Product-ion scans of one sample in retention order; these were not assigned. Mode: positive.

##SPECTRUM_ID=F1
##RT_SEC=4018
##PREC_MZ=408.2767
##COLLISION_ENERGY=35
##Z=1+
{399.0092, 28}
{393.3282, 10}
{391.2570, 45}
{390.2501, 100}
{377.1999, 6}
{372.1003, 8}
{363.0822, 5}
{362.2159, 12}
{355.1072, 8}
{351.1146, 12}
{325.3867, 5}
{317.3020, 9}
{308.1384, 7}
{286.8178, 8}
{285.1151, 9}
{279.9093, 8}
{272.9683, 5}
{265.2731, 4}
{213.2057, 8}
{199.0914, 7}
{191.0927, 5}
{175.2204, 9}
//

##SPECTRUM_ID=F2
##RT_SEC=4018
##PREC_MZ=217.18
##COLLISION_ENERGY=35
{199.0154, 100}
{196.1101, 7}
{185.1538, 5}
{181.1233, 3}
{176.1741, 9}
{173.0557, 12}
{168.8503, 20}
{160.9535, 3}
{138.8697, 6}
{131.9003, 3}
{127.1310, 20}
{113.0734, 4}
{110.9771, 4}
//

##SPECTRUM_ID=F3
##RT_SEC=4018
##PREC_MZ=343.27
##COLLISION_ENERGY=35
{325.2554, 100}
{308.2019, 2}
{307.2031, 8}
//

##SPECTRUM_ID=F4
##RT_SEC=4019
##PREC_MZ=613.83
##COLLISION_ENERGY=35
{596.4659, 20}
{595.3726, 100}
{591.3472, 17}
{577.3592, 16}
{571.3127, 14}
{567.5371, 13}
{555.9951, 13}
{554.9074, 32}
{553.2469, 53}
{527.2156, 14}
{524.4098, 27}
{521.3996, 31}
{515.5069, 51}
{493.8776, 13}
{493.1401, 51}
{480.3921, 26}
{433.1381, 55}
{397.1537, 14}
{390.1326, 58}
{382.9991, 14}
{265.1973, 11}
{191.1408, 20}
//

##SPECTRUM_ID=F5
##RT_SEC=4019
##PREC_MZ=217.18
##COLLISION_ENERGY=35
{208.1802, 2}
{199.1086, 100}
{188.8778, 4}
{180.9901, 4}
{172.9972, 11}
{169.0644, 17}
{155.1120, 3}
{126.9425, 11}
{126.0292, 3}
//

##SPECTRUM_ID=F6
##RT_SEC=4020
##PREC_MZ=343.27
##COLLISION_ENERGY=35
{325.2349, 100}
{307.1942, 5}
{253.2104, 2}
{240.2469, 20}
//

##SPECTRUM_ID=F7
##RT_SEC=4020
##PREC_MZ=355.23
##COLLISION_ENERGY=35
{338.0817, 3}
{337.1643, 100}
{313.9282, 18}
{309.1122, 2}
{308.0576, 4}
{297.3040, 4}
{295.0762, 6}
{293.2397, 3}
{267.2161, 2}
{265.1498, 6}
{225.2583, 8}
{221.2773, 3}
{197.2019, 3}
//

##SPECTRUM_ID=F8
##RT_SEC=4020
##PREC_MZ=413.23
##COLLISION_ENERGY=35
{395.3346, 100}
{394.3964, 13}
{377.2556, 9}
{339.8412, 9}
{337.9542, 6}
{327.3370, 12}
{325.3136, 31}
{319.3380, 9}
{311.2478, 6}
{301.1597, 6}
{299.2950, 6}
{297.2291, 10}
{296.2102, 6}
{291.3107, 7}
{283.2485, 12}
{269.2180, 9}
{265.2812, 6}
{257.1196, 5}
{255.1155, 11}
{254.1633, 11}
{251.1313, 6}
{241.2049, 8}
//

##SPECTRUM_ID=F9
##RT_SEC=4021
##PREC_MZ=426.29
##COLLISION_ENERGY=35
{417.4414, 9}
{409.2937, 23}
{408.2616, 100}
{405.8726, 5}
{398.0506, 8}
{396.4875, 6}
{390.2287, 19}
{382.2088, 6}
{372.1269, 5}
{363.2067, 8}
{360.9026, 6}
{336.2740, 11}
{324.7670, 12}
{322.0512, 5}
{304.9895, 7}
{281.0937, 10}
{277.7801, 6}
{272.0716, 6}
{249.2614, 7}
{226.2440, 6}
{180.0609, 6}
{128.0267, 8}
//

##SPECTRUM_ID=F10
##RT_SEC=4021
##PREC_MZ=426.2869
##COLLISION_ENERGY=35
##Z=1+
{409.0816, 27}
{408.2072, 100}
{384.7151, 38}
{381.1429, 64}
{373.3853, 23}
{365.9280, 7}
{352.4175, 13}
{351.2779, 15}
{345.3042, 13}
{338.2169, 9}
{336.1708, 53}
{332.8260, 14}
{331.4124, 9}
{320.3757, 7}
{284.0746, 12}
{281.1313, 25}
{274.1390, 27}
{253.2090, 9}
{249.9612, 16}
{242.9310, 12}
{226.2043, 7}
{211.1136, 13}
//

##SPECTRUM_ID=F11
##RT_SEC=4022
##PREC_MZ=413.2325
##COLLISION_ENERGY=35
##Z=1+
{395.3687, 100}
{394.6760, 16}
{377.2120, 7}
{370.6540, 7}
{367.3532, 10}
{366.6891, 8}
{353.3245, 9}
{341.0073, 8}
{339.3759, 11}
{325.2503, 20}
{323.1088, 8}
{319.2888, 12}
{313.2508, 9}
{311.2834, 18}
{301.2060, 9}
{285.0996, 6}
{283.3098, 11}
{269.2175, 15}
{257.2543, 6}
{255.1891, 10}
{241.2926, 10}
{227.1372, 7}
//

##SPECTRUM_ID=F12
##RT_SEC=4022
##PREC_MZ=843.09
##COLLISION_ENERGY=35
{838.0679, 63}
{821.0827, 69}
{681.2949, 40}
{610.9029, 76}
{597.5628, 69}
{561.4431, 65}
{559.9602, 40}
{545.2016, 100}
//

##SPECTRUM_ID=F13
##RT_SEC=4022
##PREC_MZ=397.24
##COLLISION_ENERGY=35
{379.2695, 100}
{363.4474, 4}
{361.1698, 2}
{356.1367, 2}
{353.2560, 2}
{351.3412, 2}
{309.2506, 4}
{307.2270, 3}
{303.3596, 3}
{283.2545, 3}
{269.2695, 2}
{213.2006, 2}
//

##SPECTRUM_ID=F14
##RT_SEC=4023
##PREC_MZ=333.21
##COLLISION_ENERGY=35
{315.1757, 100}
{297.1584, 2}
{287.2932, 3}
{269.2737, 2}
{251.2604, 5}
//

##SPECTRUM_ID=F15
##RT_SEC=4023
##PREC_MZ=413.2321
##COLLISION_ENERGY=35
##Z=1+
{399.3822, 20}
{395.3147, 100}
{392.7762, 15}
{377.3404, 32}
{369.8552, 11}
{369.1971, 5}
{353.2415, 32}
{324.0677, 5}
{321.2163, 33}
{310.1226, 9}
{307.3075, 8}
{300.8484, 34}
{299.3672, 7}
{285.0579, 35}
{269.0172, 4}
{262.2121, 5}
{240.1581, 18}
{229.1430, 12}
{223.0746, 8}
{199.0557, 17}
{181.1056, 8}
{179.1116, 9}
//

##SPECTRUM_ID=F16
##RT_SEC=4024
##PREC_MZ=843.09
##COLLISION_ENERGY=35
{806.3015, 40}
{707.0442, 37}
{652.3950, 66}
{221.8906, 100}
//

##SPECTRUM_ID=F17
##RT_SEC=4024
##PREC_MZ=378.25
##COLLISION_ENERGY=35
{361.0459, 39}
{360.1449, 100}
{342.9338, 28}
{342.1419, 11}
{332.1630, 8}
{329.2999, 5}
{304.2233, 9}
{288.9857, 20}
{287.9982, 6}
{278.9684, 8}
{270.2216, 7}
{263.0407, 5}
{262.2698, 6}
{254.1183, 8}
{239.1263, 5}
{235.2368, 8}
{221.1272, 5}
{216.1526, 5}
{198.2051, 10}
{174.8394, 7}
{151.1577, 9}
{136.9652, 12}
//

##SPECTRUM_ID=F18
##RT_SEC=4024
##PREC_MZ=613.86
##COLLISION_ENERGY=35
{591.9316, 57}
{581.9794, 100}
{551.1153, 40}
{547.1940, 22}
{541.3738, 37}
{539.8853, 14}
{536.1013, 47}
{495.8111, 37}
{493.2062, 26}
{483.2374, 38}
{452.5397, 18}
{450.2633, 21}
//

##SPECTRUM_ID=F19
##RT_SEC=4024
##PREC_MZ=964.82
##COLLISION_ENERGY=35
{890.8585, 100}
{843.6806, 13}
{766.2463, 27}
{665.3923, 54}
{424.0037, 13}
{402.3060, 19}
//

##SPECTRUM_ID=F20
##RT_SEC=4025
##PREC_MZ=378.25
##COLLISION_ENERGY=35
{369.3386, 9}
{361.0572, 44}
{360.1042, 100}
{351.1969, 7}
{342.9292, 17}
{342.2337, 26}
{333.3837, 6}
{332.2195, 6}
{313.0909, 8}
{289.1460, 7}
{271.3391, 6}
{257.9329, 7}
{188.9482, 7}
{180.1976, 14}
{171.1152, 9}
{151.1065, 11}
{144.9142, 6}
{142.8400, 7}
{139.0017, 9}
{129.0389, 9}
{125.1569, 9}
{111.1347, 9}
//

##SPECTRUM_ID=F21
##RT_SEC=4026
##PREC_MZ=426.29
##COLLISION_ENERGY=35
{416.8854, 5}
{409.3293, 15}
{408.2301, 100}
{407.2980, 8}
{390.1387, 14}
{380.3093, 10}
{378.9836, 6}
{366.3577, 5}
{352.2448, 27}
{343.0452, 5}
{336.7358, 10}
{333.3687, 12}
{332.3920, 6}
{327.3450, 4}
{306.1976, 8}
{298.9099, 4}
{269.2567, 4}
{226.0738, 25}
{223.2574, 8}
{216.0459, 10}
{196.0329, 4}
{180.9987, 4}
//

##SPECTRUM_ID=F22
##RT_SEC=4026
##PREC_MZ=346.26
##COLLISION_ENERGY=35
{329.1351, 98}
{328.2514, 45}
{314.8264, 66}
{310.9968, 75}
{309.9290, 45}
{304.2229, 28}
{297.2249, 52}
{293.3495, 17}
{271.0960, 100}
{152.9340, 41}
{136.9972, 27}
//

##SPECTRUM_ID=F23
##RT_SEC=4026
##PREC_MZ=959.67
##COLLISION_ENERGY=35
{949.2829, 41}
{947.3772, 100}
{932.7538, 12}
{826.8699, 11}
{797.5876, 7}
//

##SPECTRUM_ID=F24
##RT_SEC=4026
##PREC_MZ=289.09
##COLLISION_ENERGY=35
{280.7002, 51}
{272.0883, 17}
{271.0965, 100}
{261.0373, 8}
{259.0420, 5}
{256.2617, 10}
{253.2250, 35}
{240.7401, 14}
{231.2587, 12}
{210.9545, 15}
{200.1737, 32}
{188.8825, 24}
{178.8847, 9}
{175.2171, 9}
{162.9237, 6}
{150.8981, 10}
{145.0357, 12}
{133.0786, 8}
{126.9854, 69}
{126.0169, 20}
{118.8732, 6}
{108.9902, 6}
//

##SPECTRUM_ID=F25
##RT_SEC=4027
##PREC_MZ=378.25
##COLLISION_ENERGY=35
{361.3362, 38}
{356.2676, 28}
{347.3981, 37}
{342.9381, 100}
{342.2125, 89}
{297.1736, 29}
{295.2090, 28}
{290.2131, 68}
{288.8380, 43}
{287.9908, 91}
{273.2497, 56}
{230.9904, 23}
{213.0964, 21}
{210.9047, 17}
{207.0808, 21}
{197.9978, 28}
{197.1209, 16}
{179.1890, 50}
{170.8937, 22}
{169.0174, 37}
{154.9297, 40}
{144.8290, 22}
//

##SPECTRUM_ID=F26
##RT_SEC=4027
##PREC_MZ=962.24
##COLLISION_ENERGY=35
{943.7864, 58}
{924.2823, 97}
{910.8506, 99}
{748.5765, 100}
{708.6313, 31}
{665.1367, 68}
{663.2496, 63}
//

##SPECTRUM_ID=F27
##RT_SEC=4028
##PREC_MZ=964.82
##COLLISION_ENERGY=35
{863.3523, 100}
{856.2126, 57}
{824.2680, 67}
{761.3258, 81}
{684.3450, 64}
//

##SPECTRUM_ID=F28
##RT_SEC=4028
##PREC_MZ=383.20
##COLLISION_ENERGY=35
{365.1924, 100}
{356.8022, 6}
{355.6739, 6}
{341.9405, 15}
{337.2444, 13}
{323.2873, 12}
{319.3250, 5}
{309.1983, 11}
{297.1947, 7}
{294.9598, 13}
{293.1027, 7}
{279.1182, 5}
{255.1616, 12}
{253.1526, 10}
{250.9121, 5}
{239.1006, 5}
{235.1619, 8}
{229.2453, 11}
{221.1158, 6}
{206.1966, 13}
{193.2046, 8}
{179.2035, 10}
//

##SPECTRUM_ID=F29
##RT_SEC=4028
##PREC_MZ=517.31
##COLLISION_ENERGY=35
{500.1763, 5}
{499.2454, 99}
{482.1505, 6}
{481.4383, 100}
{469.1891, 8}
{463.2705, 46}
{437.4901, 4}
{413.2083, 24}
{401.2202, 6}
{391.7287, 9}
{389.3033, 13}
{373.3527, 12}
{365.1937, 22}
{357.0955, 57}
{325.1974, 12}
{275.1304, 6}
{250.8540, 4}
{167.0976, 5}
//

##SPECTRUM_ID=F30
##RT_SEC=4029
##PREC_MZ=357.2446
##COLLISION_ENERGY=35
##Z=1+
{339.3736, 100}
{321.1924, 7}
{303.3504, 3}
{269.1991, 4}
{263.2281, 3}
{258.0298, 3}
{237.2002, 6}
{180.8046, 3}
//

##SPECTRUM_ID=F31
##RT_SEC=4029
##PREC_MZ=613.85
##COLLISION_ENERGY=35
{609.2039, 46}
{596.5143, 100}
{583.9019, 14}
{577.1030, 36}
{576.4924, 19}
{570.4103, 17}
{568.3558, 11}
{525.3746, 10}
{523.7855, 15}
{523.1500, 26}
{508.9429, 14}
{479.0826, 11}
{440.2806, 14}
{397.1621, 22}
{381.0522, 25}
{372.2759, 11}
{367.3755, 8}
{340.2651, 14}
{308.1432, 13}
{280.0419, 12}
{235.1778, 20}
{182.9224, 32}
//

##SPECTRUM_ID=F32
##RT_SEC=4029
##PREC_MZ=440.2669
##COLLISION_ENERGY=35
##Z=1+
{425.3572, 9}
{423.4704, 34}
{422.1641, 100}
{421.2735, 45}
{404.3768, 25}
{395.0232, 26}
{386.2976, 38}
{380.3840, 60}
{355.1158, 23}
{350.9376, 11}
{349.7870, 14}
{348.1209, 41}
{265.2269, 5}
{257.0750, 6}
{252.1654, 16}
{136.8185, 11}
{133.1168, 12}
//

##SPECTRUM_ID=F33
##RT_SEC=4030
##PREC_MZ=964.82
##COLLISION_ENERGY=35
{947.4672, 56}
{946.5771, 100}
{863.5827, 72}
//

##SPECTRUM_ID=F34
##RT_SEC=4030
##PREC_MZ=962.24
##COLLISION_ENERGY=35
{926.5081, 40}
{871.2814, 37}
{813.4827, 28}
{632.1819, 30}
{481.3151, 43}
{478.8256, 100}
{366.4470, 93}
//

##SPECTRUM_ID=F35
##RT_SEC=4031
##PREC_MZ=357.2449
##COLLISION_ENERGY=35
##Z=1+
{339.2159, 100}
{321.3325, 9}
{308.2570, 2}
{297.2051, 2}
//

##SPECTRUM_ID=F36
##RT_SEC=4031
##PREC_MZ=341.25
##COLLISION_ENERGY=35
{324.3882, 2}
{323.2633, 100}
{312.1011, 2}
{305.2337, 4}
{299.2389, 7}
{295.2567, 3}
{282.9277, 4}
{260.1819, 2}
{253.1308, 2}
{247.2425, 3}
{245.2580, 2}
{223.1668, 4}
{217.2214, 2}
{209.1162, 5}
{199.1402, 3}
{191.0207, 3}
{183.1165, 2}
{173.0106, 4}
{161.0512, 3}
{135.0370, 4}
{126.8703, 3}
{125.0829, 3}
//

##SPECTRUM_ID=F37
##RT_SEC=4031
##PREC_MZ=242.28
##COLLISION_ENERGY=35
{224.1263, 45}
{214.1239, 6}
{210.2699, 15}
{200.9825, 6}
{200.1697, 6}
{197.2244, 6}
{188.1978, 13}
{140.1313, 11}
{130.0213, 100}
{115.8721, 5}
{70.9627, 17}
//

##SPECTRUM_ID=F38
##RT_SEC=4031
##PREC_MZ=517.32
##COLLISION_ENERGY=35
{499.3240, 100}
{481.4589, 81}
{479.1784, 9}
{463.5284, 8}
{459.0541, 22}
{455.0278, 4}
{435.2751, 16}
{428.4349, 18}
{410.3558, 16}
{328.0432, 19}
{319.1779, 15}
{289.0894, 6}
{231.2173, 6}
//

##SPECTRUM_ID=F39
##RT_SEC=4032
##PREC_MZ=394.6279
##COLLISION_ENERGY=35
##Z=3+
{1115.2229, 4}
{1048.7563, 3}
{977.4517, 18}
{962.1555, 3}
{377.3478, 100}
{376.4067, 45}
{365.1153, 3}
{359.2625, 24}
{358.5112, 21}
{316.5009, 12}
{304.3148, 4}
{264.1354, 12}
{261.1480, 7}
{238.2789, 4}
{235.2069, 8}
{209.1506, 3}
{141.0901, 9}
{134.8419, 4}
//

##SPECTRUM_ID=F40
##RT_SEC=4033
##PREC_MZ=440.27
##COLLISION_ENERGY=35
{423.3813, 60}
{422.2001, 100}
{404.9114, 40}
{404.0049, 23}
{399.3803, 14}
{394.8241, 52}
{368.0405, 29}
{363.3817, 13}
{353.2852, 15}
{352.3685, 9}
{339.0259, 23}
{335.7504, 16}
{321.1354, 22}
{293.0735, 27}
{278.9581, 9}
{240.9956, 18}
{185.0320, 17}
{178.8855, 5}
{177.1777, 17}
{136.0233, 10}
//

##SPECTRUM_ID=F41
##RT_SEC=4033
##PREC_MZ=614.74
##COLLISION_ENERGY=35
{600.1297, 100}
{597.3903, 15}
{596.7158, 41}
{579.4762, 36}
{578.8085, 20}
{557.9073, 26}
{536.4858, 11}
{526.5854, 27}
{524.7059, 50}
{484.0798, 9}
{389.0684, 17}
{356.1302, 5}
//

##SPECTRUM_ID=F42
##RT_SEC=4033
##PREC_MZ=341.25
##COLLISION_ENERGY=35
{338.7572, 37}
{313.2050, 18}
{297.1147, 16}
{287.0983, 28}
{281.2899, 14}
{247.2578, 100}
{231.0330, 25}
{216.9565, 26}
{211.1208, 43}
{203.1302, 36}
{183.1037, 24}
{172.9006, 48}
{169.1278, 35}
{160.9388, 25}
{109.0363, 23}
//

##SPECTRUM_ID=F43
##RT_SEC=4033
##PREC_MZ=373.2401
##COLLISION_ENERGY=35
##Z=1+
{355.2350, 100}
{348.8736, 8}
{341.1738, 5}
{337.1540, 22}
{316.1072, 5}
{315.1238, 9}
{313.1785, 8}
{311.0942, 6}
{299.0360, 5}
{291.9719, 8}
{283.2570, 30}
{281.1627, 15}
{279.2863, 18}
{265.2195, 12}
{237.1910, 4}
{224.8272, 5}
{218.9553, 6}
{218.1810, 5}
{213.0744, 4}
{179.0652, 8}
{171.0544, 5}
{122.8961, 4}
//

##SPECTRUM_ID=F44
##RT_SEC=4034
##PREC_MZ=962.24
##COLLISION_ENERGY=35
{870.6393, 55}
{741.6707, 48}
{461.5067, 100}
//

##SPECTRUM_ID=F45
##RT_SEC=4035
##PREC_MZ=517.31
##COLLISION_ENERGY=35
{500.7858, 14}
{499.2089, 34}
{496.6742, 44}
{485.7004, 13}
{481.3796, 100}
{473.1854, 31}
{456.4535, 9}
{435.3322, 19}
{417.4948, 37}
{389.4659, 10}
{339.3311, 8}
{335.2954, 17}
{327.1793, 11}
{303.1954, 11}
{288.9567, 16}
{278.9481, 30}
{271.2896, 26}
{258.0880, 10}
{245.2887, 9}
{231.1779, 10}
{221.2190, 11}
{201.1670, 15}
//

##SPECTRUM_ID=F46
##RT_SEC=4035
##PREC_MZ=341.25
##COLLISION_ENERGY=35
{324.2125, 3}
{323.3252, 100}
{313.2621, 2}
{305.2970, 7}
{295.2894, 2}
{281.2253, 3}
{259.1434, 2}
{251.2206, 4}
{247.3039, 5}
{245.1840, 3}
{241.1127, 2}
{211.2294, 2}
{161.1458, 2}
{159.0689, 3}
//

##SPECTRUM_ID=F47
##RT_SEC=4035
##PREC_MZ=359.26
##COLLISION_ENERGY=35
{350.1806, 3}
{342.1639, 11}
{341.2483, 100}
{323.1849, 22}
{310.2245, 4}
{295.2380, 2}
{294.2705, 2}
{278.9804, 3}
{267.7382, 5}
{265.8507, 3}
{265.2416, 3}
{251.1666, 6}
{246.1732, 3}
{229.2458, 3}
{197.0208, 6}
{175.1441, 3}
//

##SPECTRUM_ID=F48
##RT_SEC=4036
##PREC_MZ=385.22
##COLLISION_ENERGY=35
{368.3079, 11}
{367.2512, 100}
{357.1746, 5}
{355.0208, 8}
{349.0936, 34}
{341.3441, 9}
{339.2428, 14}
{337.1366, 12}
{325.1280, 53}
{309.3419, 11}
{307.1204, 18}
{297.2557, 13}
{295.2207, 47}
{293.2112, 5}
{283.2943, 6}
{276.9684, 16}
{271.2946, 8}
{269.0498, 8}
{255.2481, 7}
{225.1803, 6}
{213.0849, 7}
{181.0898, 5}
//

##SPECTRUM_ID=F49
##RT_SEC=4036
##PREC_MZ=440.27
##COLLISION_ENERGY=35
{425.1538, 23}
{423.0056, 15}
{422.3173, 100}
{421.6982, 29}
{405.0963, 17}
{399.2838, 25}
{378.2780, 18}
{375.7576, 34}
{350.3112, 75}
{325.3295, 11}
{313.9856, 11}
{310.0144, 47}
{292.3255, 27}
{279.1024, 52}
{276.9826, 22}
{260.1202, 14}
{237.1123, 20}
{223.0019, 50}
{222.0839, 50}
{174.9526, 48}
{168.8629, 12}
{147.1404, 24}
//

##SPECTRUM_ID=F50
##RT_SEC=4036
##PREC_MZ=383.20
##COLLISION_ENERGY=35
{365.3522, 100}
{347.3306, 13}
{326.7046, 13}
{325.1371, 8}
{323.1566, 10}
{309.1830, 16}
{297.1671, 11}
{295.2562, 17}
{293.0652, 11}
{291.2750, 12}
{283.2297, 12}
{266.9861, 10}
{266.2705, 9}
{253.2230, 11}
{241.2947, 9}
{239.1741, 13}
{227.0204, 7}
{224.0445, 8}
{221.1401, 8}
{213.1491, 8}
{209.0581, 8}
{181.9177, 7}
//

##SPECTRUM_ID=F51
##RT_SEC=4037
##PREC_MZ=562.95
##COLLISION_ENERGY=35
{545.3206, 45}
{544.2076, 13}
{531.0852, 36}
{527.1892, 15}
{517.4881, 9}
{509.5755, 24}
{503.5275, 100}
{502.2507, 27}
{482.0354, 26}
{401.3086, 21}
{400.2463, 56}
{372.4344, 50}
{325.1010, 13}
{234.7900, 51}
//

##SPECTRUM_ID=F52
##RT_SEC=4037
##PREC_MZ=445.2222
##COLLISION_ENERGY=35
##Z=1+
{435.9774, 11}
{427.2314, 97}
{426.1623, 60}
{411.4118, 22}
{408.9112, 18}
{407.4833, 12}
{399.0342, 100}
{389.8961, 11}
{385.3937, 17}
{373.3148, 11}
{369.2307, 11}
{356.8977, 14}
{339.1921, 21}
{338.3964, 29}
{323.1958, 20}
{317.1635, 21}
{297.1861, 27}
{287.1848, 20}
{267.1977, 13}
{241.1466, 14}
{233.2567, 11}
{195.0880, 14}
//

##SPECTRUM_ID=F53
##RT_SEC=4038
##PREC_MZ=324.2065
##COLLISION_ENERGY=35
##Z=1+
{268.1605, 100}
{212.1094, 3}
//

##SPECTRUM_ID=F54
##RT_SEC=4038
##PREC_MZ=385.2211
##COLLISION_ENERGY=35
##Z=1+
{367.0945, 100}
{349.0801, 16}
{339.0411, 4}
{337.1711, 4}
{331.3452, 5}
{325.1245, 27}
{306.6982, 5}
{297.1888, 3}
{294.9069, 36}
{292.7171, 4}
{283.2873, 2}
{277.0900, 10}
{270.9710, 2}
{268.0879, 2}
{258.9875, 5}
{215.2568, 3}
{209.1432, 3}
{208.0377, 2}
{181.0096, 3}
{137.0703, 5}
//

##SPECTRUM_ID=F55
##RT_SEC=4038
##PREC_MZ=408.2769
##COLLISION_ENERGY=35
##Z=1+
{399.2938, 16}
{393.1227, 14}
{391.2592, 27}
{390.2731, 100}
{377.0409, 7}
{364.0166, 8}
{359.3008, 5}
{355.1879, 20}
{346.3408, 6}
{327.9976, 7}
{327.1247, 4}
{325.2443, 4}
{320.0060, 7}
{314.3077, 8}
{307.3283, 6}
{303.3143, 5}
{296.0606, 12}
{280.9631, 6}
{261.2758, 12}
{225.0382, 13}
{199.1122, 8}
{169.1328, 4}
//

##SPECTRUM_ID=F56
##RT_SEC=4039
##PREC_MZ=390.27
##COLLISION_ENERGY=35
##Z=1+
{373.2109, 15}
{372.2335, 58}
{364.3901, 9}
{362.3264, 7}
{360.0036, 7}
{359.2632, 11}
{356.2219, 8}
{355.3268, 52}
{354.6745, 21}
{349.1976, 10}
{345.7697, 10}
{341.3015, 100}
{330.2298, 4}
{323.3683, 4}
{315.1364, 3}
{301.0225, 5}
{300.1928, 7}
{299.1958, 6}
{287.8099, 3}
{243.0663, 4}
{208.8886, 3}
{141.1700, 5}
//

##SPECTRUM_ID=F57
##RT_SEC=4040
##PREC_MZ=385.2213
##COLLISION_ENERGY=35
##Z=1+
{370.1962, 3}
{367.0721, 100}
{349.1716, 27}
{343.9678, 3}
{339.4215, 4}
{325.8616, 4}
{325.0634, 11}
{321.3103, 3}
{318.8650, 3}
{313.2253, 2}
{311.2931, 6}
{299.2300, 5}
{294.8302, 24}
{276.9326, 14}
{269.0413, 8}
{241.2417, 2}
{195.1802, 6}
{168.9521, 3}
{121.0528, 2}
//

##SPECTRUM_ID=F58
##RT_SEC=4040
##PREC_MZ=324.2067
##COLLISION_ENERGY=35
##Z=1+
{268.1828, 100}
//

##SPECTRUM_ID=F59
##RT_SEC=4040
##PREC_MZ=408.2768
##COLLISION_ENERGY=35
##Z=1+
{393.3967, 7}
{391.3925, 23}
{390.4595, 100}
{380.1548, 5}
{373.1841, 5}
{366.8281, 9}
{362.1909, 24}
{359.2284, 10}
{355.2805, 11}
{350.1086, 4}
{337.3212, 22}
{333.8637, 3}
{327.0122, 5}
{320.3145, 10}
{318.0086, 8}
{314.0681, 6}
{305.2245, 5}
{288.1610, 4}
{285.2150, 6}
{279.0933, 5}
{259.1968, 3}
{205.0511, 9}
//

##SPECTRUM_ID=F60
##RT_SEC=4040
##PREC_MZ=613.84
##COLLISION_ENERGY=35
{607.6323, 76}
{600.0605, 27}
{596.2501, 81}
{585.5964, 13}
{578.3114, 15}
{577.2651, 51}
{574.1299, 71}
{569.5742, 20}
{567.3661, 17}
{563.4335, 35}
{560.5189, 29}
{553.3188, 17}
{525.7132, 97}
{519.0330, 100}
{510.4089, 24}
{488.4990, 13}
{434.6721, 50}
{433.0279, 74}
{396.9703, 22}
{395.3881, 34}
{347.4314, 13}
{286.8987, 44}
//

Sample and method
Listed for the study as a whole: food metagenome, blank sample
Mass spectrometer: LTQ-FT (Thermo Fisher Scientific)
Run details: food: Honey; organism: food metagenome
Project: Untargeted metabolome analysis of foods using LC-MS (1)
